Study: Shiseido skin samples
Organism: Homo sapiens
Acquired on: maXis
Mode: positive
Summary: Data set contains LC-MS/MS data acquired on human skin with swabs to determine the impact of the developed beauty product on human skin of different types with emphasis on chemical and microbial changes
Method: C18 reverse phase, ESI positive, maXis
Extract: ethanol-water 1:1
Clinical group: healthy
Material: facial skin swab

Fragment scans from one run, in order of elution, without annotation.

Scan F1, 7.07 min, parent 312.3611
m/z | Intensität
312.361 | 100
310.235 | 4
303.924 | 7
277.273 | 3
270.253 | 3
261.949 | 5
250.120 | 1
249.004 | 1
215.897 | 7
139.112 | 4

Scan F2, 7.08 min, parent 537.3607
m/z | Intensität
534.821 | 21
525.767 | 17
491.858 | 19
482.762 | 24
471.243 | 29
421.251 | 17
417.828 | 30
415.237 | 18
413.322 | 24
377.215 | 31
374.756 | 24
325.306 | 20
321.122 | 19
303.115 | 23
221.141 | 29
199.133 | 29
196.084 | 24
191.178 | 24
178.114 | 27
177.117 | 46
133.085 | 100
107.066 | 18

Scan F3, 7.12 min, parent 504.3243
m/z | Intensität
504.326 | 100
502.391 | 3
502.365 | 4
502.316 | 4
501.829 | 7
501.370 | 3
501.323 | 3
494.331 | 2
493.339 | 4
483.922 | 2
481.259 | 3
412.887 | 2
311.296 | 3
307.261 | 2
285.276 | 4
283.176 | 4
263.883 | 2
197.225 | 3
175.090 | 2
133.085 | 6
97.106 | 2
89.061 | 6

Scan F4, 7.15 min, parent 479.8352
m/z | Intensität
472.331 | 65
471.330 | 56
455.325 | 33
444.969 | 57
419.251 | 94
387.249 | 45
380.258 | 40
375.200 | 44
366.842 | 44
360.138 | 47
345.302 | 39
287.148 | 49
245.062 | 41
238.874 | 49
235.053 | 40
233.222 | 59
225.046 | 49
196.953 | 39
195.132 | 69
177.143 | 51
155.189 | 43
89.060 | 100

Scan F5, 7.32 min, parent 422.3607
m/z | Intensität
422.362 | 100
420.269 | 5
419.899 | 1
404.322 | 4
377.361 | 8
377.334 | 6
376.901 | 3
376.362 | 21
358.190 | 3
342.858 | 3
295.283 | 4
265.259 | 3
264.870 | 7
241.167 | 5
198.185 | 3
181.164 | 7
163.148 | 3
158.115 | 4
112.117 | 6
107.087 | 2
95.085 | 5

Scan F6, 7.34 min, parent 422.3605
m/z | Intensität
422.366 | 100
405.331 | 11
377.361 | 9
376.348 | 31
376.139 | 12
364.325 | 9
297.033 | 10
284.327 | 14
282.900 | 17
275.200 | 12
268.185 | 14
171.060 | 13
169.193 | 19
153.062 | 12
95.086 | 12

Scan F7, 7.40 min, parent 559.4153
m/z | Intensität
559.418 | 100
557.397 | 3
556.390 | 1
549.414 | 2
541.443 | 1
538.300 | 1
537.297 | 1
520.786 | 1
509.915 | 2
498.271 | 1
481.267 | 2
441.675 | 2
427.735 | 1
420.268 | 2
386.293 | 1
361.851 | 1
309.277 | 1
301.093 | 1
300.975 | 2
221.136 | 1
207.018 | 2
177.087 | 1

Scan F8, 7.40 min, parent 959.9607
m/z | Intensität
959.964 | 100
957.928 | 22
957.605 | 32
956.591 | 36
926.567 | 15
900.623 | 17
898.128 | 31
786.920 | 21
640.525 | 18
615.023 | 21
527.722 | 18
524.966 | 15
406.249 | 17
389.999 | 18
374.092 | 16
374.068 | 19
358.069 | 18
355.067 | 25
312.298 | 15
242.857 | 14
166.093 | 29
165.086 | 21

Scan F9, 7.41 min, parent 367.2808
m/z | Intensität
367.277 | 100
365.236 | 6
355.961 | 8
343.167 | 8
330.742 | 2
325.324 | 8
324.327 | 25
307.171 | 2
301.891 | 18
290.999 | 5
246.859 | 7
242.837 | 10
238.916 | 8
189.049 | 8

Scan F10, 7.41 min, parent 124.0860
m/z | Intensität
124.215 | 5
124.086 | 100
124.035 | 17
123.118 | 7

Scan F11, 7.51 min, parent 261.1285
m/z | Intensität
261.129 | 100
205.856 | 7
202.099 | 6
175.898 | 7
148.000 | 2
97.994 | 10

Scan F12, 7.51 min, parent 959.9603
m/z | Intensität
959.965 | 100
957.953 | 24
957.617 | 39
957.525 | 13
956.312 | 16
944.390 | 21
914.981 | 15
892.581 | 19
823.129 | 15
805.511 | 18
795.134 | 21
794.996 | 26
794.720 | 21
756.631 | 15
538.796 | 20
526.963 | 18
516.283 | 17
395.200 | 16
311.292 | 34
300.144 | 17
177.118 | 27
175.033 | 17

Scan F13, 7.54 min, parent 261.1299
m/z | Intensität
261.129 | 100
238.911 | 4
230.922 | 1
170.970 | 1

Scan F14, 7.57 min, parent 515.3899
m/z | Intensität
515.397 | 100
513.374 | 13
513.344 | 8
513.198 | 8
512.805 | 17
512.495 | 9
496.401 | 12
494.848 | 16
473.095 | 11
472.097 | 9
453.333 | 10
382.831 | 19
378.043 | 12
370.747 | 4
343.218 | 16
313.834 | 11
288.864 | 9
238.932 | 9
235.099 | 11
178.196 | 3
133.085 | 28
111.088 | 3

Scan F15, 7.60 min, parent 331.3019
m/z | Intensität
331.300 | 59
329.242 | 33
314.290 | 32
313.302 | 90
313.271 | 26
313.204 | 100
295.874 | 16
295.193 | 33
290.109 | 49
271.816 | 9
265.182 | 33
228.031 | 31
169.865 | 32
131.088 | 39
114.080 | 42

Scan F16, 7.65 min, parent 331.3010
m/z | Intensität
331.297 | 100
313.293 | 25
313.209 | 15
284.813 | 17
270.131 | 22
190.059 | 18
167.078 | 23
147.097 | 28

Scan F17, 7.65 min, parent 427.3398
m/z | Intensität
427.343 | 100
425.396 | 43
425.283 | 22
417.981 | 10
410.853 | 14
408.862 | 26
407.190 | 24
402.774 | 24
379.208 | 23
360.173 | 40
354.859 | 9
347.301 | 4
342.821 | 39
324.322 | 23
285.292 | 25
200.158 | 14
193.946 | 61
175.137 | 33

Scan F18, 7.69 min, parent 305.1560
m/z | Intensität
305.154 | 100
303.141 | 8
297.054 | 8
287.916 | 11
285.879 | 2
273.898 | 10
261.893 | 10
208.935 | 2
204.852 | 9
121.028 | 9

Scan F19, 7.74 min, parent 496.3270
m/z | Intensität
496.330 | 100
494.823 | 9
481.268 | 5
475.144 | 8
472.912 | 9
452.000 | 10
438.211 | 7
437.243 | 6
382.941 | 8
379.856 | 8
373.207 | 19
357.339 | 7
311.291 | 7
300.279 | 7
286.098 | 7
284.152 | 9
253.080 | 9
251.085 | 8
225.258 | 9
218.100 | 12
133.088 | 10
85.100 | 10

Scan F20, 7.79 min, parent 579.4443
m/z | Intensität
579.446 | 19
557.318 | 8
556.105 | 4
429.353 | 5
386.334 | 4
381.298 | 5
373.338 | 5
312.299 | 11
311.293 | 100
297.265 | 6
293.265 | 8
283.265 | 4
261.847 | 6
256.000 | 7
220.858 | 7
207.121 | 9
199.178 | 5
171.138 | 7
145.089 | 6
143.106 | 5
133.086 | 7
133.070 | 4

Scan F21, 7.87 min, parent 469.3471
m/z | Intensität
469.348 | 100
464.760 | 8
451.448 | 11
436.951 | 9
428.782 | 15
407.328 | 17
405.688 | 11
384.252 | 8
363.128 | 14
339.288 | 20
336.195 | 4
331.942 | 9
314.265 | 10
288.277 | 12
287.286 | 16
269.256 | 11
262.861 | 8
226.210 | 18
204.154 | 14
202.964 | 17
184.892 | 7

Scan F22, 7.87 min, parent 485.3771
m/z | Intensität
485.380 | 100
483.370 | 3
439.719 | 2
418.807 | 2
362.788 | 6
360.827 | 3
319.211 | 3
314.136 | 4
313.303 | 3
230.857 | 2
229.137 | 4
187.036 | 1
163.116 | 7
132.097 | 3

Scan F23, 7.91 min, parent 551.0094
m/z | Intensität
549.052 | 14
548.626 | 12
541.507 | 16
539.481 | 13
538.487 | 16
537.986 | 49
536.993 | 43
535.403 | 16
528.127 | 13
527.998 | 33
525.893 | 17
510.926 | 17
421.691 | 15
381.292 | 13
379.212 | 13
343.065 | 13
312.291 | 20
311.294 | 100
302.882 | 13
269.882 | 15
249.301 | 14
238.958 | 15

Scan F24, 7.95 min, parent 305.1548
m/z | Intensität
305.155 | 100
285.286 | 7
281.904 | 12
280.897 | 5
267.895 | 13
234.821 | 9
184.902 | 12
182.964 | 2
182.216 | 2
175.861 | 5
89.058 | 9

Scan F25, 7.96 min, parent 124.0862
m/z | Intensität
124.087 | 100
107.060 | 14

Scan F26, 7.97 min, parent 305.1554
m/z | Intensität
305.154 | 100
285.278 | 11
263.092 | 8
258.227 | 5
256.862 | 5
238.885 | 7
162.916 | 7
80.947 | 7

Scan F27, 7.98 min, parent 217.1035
m/z | Intensität
217.103 | 100
148.321 | 2

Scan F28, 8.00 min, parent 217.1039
m/z | Intensität
217.105 | 100
178.958 | 13
87.987 | 3

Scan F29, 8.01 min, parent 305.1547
m/z | Intensität
305.156 | 100
303.313 | 2
280.914 | 6
265.889 | 5
235.904 | 4
221.139 | 1
210.862 | 5
203.861 | 5

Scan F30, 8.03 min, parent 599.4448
m/z | Intensität
599.448 | 100
597.365 | 12
596.484 | 9
596.445 | 8
579.318 | 3
569.396 | 4
564.935 | 3
521.637 | 3
503.694 | 2
486.777 | 5
450.818 | 5
398.826 | 4
344.273 | 6
321.169 | 6
301.250 | 4
248.228 | 10
247.183 | 5
183.000 | 4
173.117 | 7

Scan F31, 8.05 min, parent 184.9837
m/z | Intensität
163.976 | 32
161.968 | 100
158.117 | 5
140.969 | 7
117.961 | 35
114.953 | 28

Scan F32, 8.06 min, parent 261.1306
m/z | Intensität
261.129 | 100
258.637 | 1
254.904 | 11
237.886 | 4

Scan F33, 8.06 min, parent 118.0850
m/z | Intensität
118.121 | 23
118.086 | 100
117.066 | 23

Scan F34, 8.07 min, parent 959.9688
m/z | Intensität
959.972 | 100
957.982 | 17
882.497 | 12
862.644 | 18
838.654 | 23
811.537 | 14
767.338 | 20
731.383 | 12
693.790 | 24
665.441 | 10
622.438 | 31
621.410 | 21
617.379 | 20
565.382 | 22
551.370 | 32
470.988 | 19
463.734 | 17
453.933 | 10
429.187 | 41
424.301 | 29
408.777 | 13
133.083 | 24

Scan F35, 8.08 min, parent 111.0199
m/z | Intensität
109.018 | 96
107.012 | 70
100.032 | 100

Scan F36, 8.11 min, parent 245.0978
m/z | Intensität
245.099 | 100
228.226 | 17
205.119 | 26
202.892 | 21
188.147 | 24
176.124 | 28
152.966 | 17
148.088 | 20

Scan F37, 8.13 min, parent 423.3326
m/z | Intensität
401.335 | 56
397.235 | 48
374.807 | 87
330.760 | 64
291.197 | 55
269.993 | 48
265.117 | 100
242.003 | 17
209.189 | 71
173.011 | 50

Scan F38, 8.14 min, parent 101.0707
m/z | Intensität
101.072 | 100

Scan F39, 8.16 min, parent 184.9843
m/z | Intensität
162.971 | 71
161.968 | 57
149.017 | 81
148.966 | 67
143.961 | 76
132.969 | 99
116.972 | 71
114.959 | 100

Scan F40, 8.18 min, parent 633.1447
m/z | Intensität
633.152 | 100
631.458 | 14
563.122 | 10
553.359 | 12
550.771 | 12
503.970 | 14
463.339 | 10
381.365 | 11
379.387 | 20
363.073 | 20
355.073 | 14
327.204 | 12
316.823 | 20
257.104 | 20
233.130 | 26
225.038 | 18
223.143 | 20
199.161 | 12
199.089 | 23
184.888 | 13
133.088 | 44
83.085 | 18

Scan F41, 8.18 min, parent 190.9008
m/z | Intensität
164.085 | 100

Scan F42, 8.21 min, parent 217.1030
m/z | Intensität
217.104 | 100
119.336 | 2

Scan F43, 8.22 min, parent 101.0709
m/z | Intensität
101.071 | 100
100.511 | 52

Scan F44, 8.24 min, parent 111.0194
m/z | Intensität
109.021 | 87
107.013 | 100
88.007 | 74

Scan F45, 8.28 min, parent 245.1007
m/z | Intensität
245.100 | 100
238.911 | 12
228.120 | 13
205.140 | 22

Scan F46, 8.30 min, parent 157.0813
m/z | Intensität
157.082 | 100
115.963 | 33

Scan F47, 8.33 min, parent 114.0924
m/z | Intensität
114.111 | 26
114.090 | 100

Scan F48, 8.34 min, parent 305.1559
m/z | Intensität
305.156 | 100
303.074 | 3
280.904 | 9
272.047 | 1
265.894 | 5
263.888 | 10
217.888 | 7
201.184 | 8
161.081 | 8

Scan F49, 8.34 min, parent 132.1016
m/z | Intensität
132.101 | 100
111.021 | 16

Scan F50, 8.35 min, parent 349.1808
m/z | Intensität
347.199 | 100
162.908 | 87
101.056 | 55

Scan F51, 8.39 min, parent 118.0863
m/z | Intensität
118.119 | 16
118.088 | 100

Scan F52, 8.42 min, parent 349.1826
m/z | Intensität
349.185 | 100
347.285 | 12
347.209 | 8
332.771 | 3
316.124 | 3
255.918 | 15
250.051 | 12

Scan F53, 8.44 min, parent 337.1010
m/z | Intensität
335.245 | 100
245.222 | 67
241.213 | 61

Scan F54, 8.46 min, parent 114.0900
m/z | Intensität
114.092 | 100
88.003 | 26

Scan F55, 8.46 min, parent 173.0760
m/z | Intensität
173.076 | 100
130.054 | 25

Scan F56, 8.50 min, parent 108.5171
m/z | Intensität
108.518 | 100

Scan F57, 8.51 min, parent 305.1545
m/z | Intensität
303.146 | 29
289.121 | 61
281.904 | 84
263.986 | 74
262.899 | 88
254.037 | 46
247.880 | 66
235.901 | 47
212.875 | 69
211.131 | 100
184.892 | 66

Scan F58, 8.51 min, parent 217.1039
m/z | Intensität
217.106 | 100
90.976 | 16

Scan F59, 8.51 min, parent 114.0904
m/z | Intensität
114.137 | 11
114.091 | 100

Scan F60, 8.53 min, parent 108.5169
m/z | Intensität
108.062 | 100

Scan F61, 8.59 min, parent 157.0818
m/z | Intensität
157.083 | 100
133.975 | 23
97.088 | 9
95.085 | 28

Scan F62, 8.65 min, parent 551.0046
m/z | Intensität
549.426 | 40
548.684 | 42
537.003 | 100
529.000 | 53
474.943 | 42
436.455 | 12
385.133 | 21
344.859 | 39
319.940 | 59
298.356 | 46
297.260 | 31
296.251 | 44
288.855 | 58
286.275 | 47
284.811 | 17
282.282 | 71
281.103 | 32
240.924 | 51
219.934 | 53
172.140 | 61
171.141 | 95
158.972 | 62

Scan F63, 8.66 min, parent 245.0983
m/z | Intensität
245.099 | 100
128.993 | 3
124.085 | 12
109.104 | 12
100.074 | 15
